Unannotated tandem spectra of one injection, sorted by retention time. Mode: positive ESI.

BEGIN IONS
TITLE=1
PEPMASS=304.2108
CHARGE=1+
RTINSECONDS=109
93.0698 45
99.0440 100
107.0855 44
109.0647 50
119.0855 47
121.1010 93
123.0803 53
125.0596 47
137.0597 90
139.0389 70
149.0961 81
165.0909 67
167.1066 63
183.1014 43
205.1223 54
206.1902 95
223.0970 48
223.1323 52
233.1172 48
241.1433 59
251.1277 74
269.1382 75
END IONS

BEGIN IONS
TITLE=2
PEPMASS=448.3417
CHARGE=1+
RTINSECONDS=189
59.0495 52
81.0700 85
83.0492 52
93.0698 50
95.0855 100
97.1011 47
99.0440 64
99.0803 65
107.0854 73
109.0648 53
109.1011 67
119.0855 55
121.1011 60
123.0803 53
125.0960 73
133.1011 57
145.1009 65
149.0960 48
395.2951 81
412.3228 66
430.3336 84
448.3462 64
END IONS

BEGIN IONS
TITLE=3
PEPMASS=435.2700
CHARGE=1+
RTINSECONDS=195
81.0699 50
83.0855 60
93.0698 66
95.0854 57
99.0440 72
107.0855 78
109.0647 60
109.1011 48
111.0803 80
121.1011 53
123.0803 47
125.0959 100
127.0752 63
133.1010 45
149.0960 55
153.0909 53
159.1167 43
165.0909 47
183.1021 52
213.1119 69
231.1215 61
245.1376 72
END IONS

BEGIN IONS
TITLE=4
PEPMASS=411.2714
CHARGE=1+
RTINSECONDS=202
71.0494 46
81.0700 88
83.0492 48
93.0699 68
95.0854 100
99.0439 89
107.0855 86
109.0647 65
109.1011 87
119.0855 59
121.1010 73
123.0803 83
125.0959 85
127.1116 66
133.1011 57
145.1010 55
147.1166 51
149.0962 60
155.1065 49
159.1169 48
163.1117 58
183.1013 47
END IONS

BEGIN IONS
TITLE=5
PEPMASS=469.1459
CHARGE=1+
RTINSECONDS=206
81.0700 12
93.0698 11
95.0855 18
97.0648 9
99.0439 14
105.0698 8
107.0855 15
109.0647 10
109.1012 12
111.0804 10
119.0856 9
121.1011 9
123.0804 9
125.0962 11
133.1011 9
135.0804 11
147.1168 8
149.0961 9
167.1063 9
183.1013 10
223.1325 8
469.1468 100
END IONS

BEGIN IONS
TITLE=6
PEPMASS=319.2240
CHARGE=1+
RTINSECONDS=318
80.9481 5
81.0702 3
82.9449 4
84.0019 2
107.0854 3
136.1008 3
319.2240 100
END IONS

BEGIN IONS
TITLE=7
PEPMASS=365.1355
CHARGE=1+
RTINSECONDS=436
90.9765 17
104.8995 3
158.9640 6
231.1406 4
365.1354 100
END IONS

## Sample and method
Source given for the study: environmental samples
Acquired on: Q Exactive
Study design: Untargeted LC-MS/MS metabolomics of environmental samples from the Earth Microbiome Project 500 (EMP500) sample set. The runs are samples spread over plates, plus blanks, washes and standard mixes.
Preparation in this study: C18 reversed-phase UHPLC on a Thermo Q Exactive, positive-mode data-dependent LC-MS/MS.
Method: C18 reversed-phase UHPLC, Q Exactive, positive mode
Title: EMP 500 Metabolomics
Keywords: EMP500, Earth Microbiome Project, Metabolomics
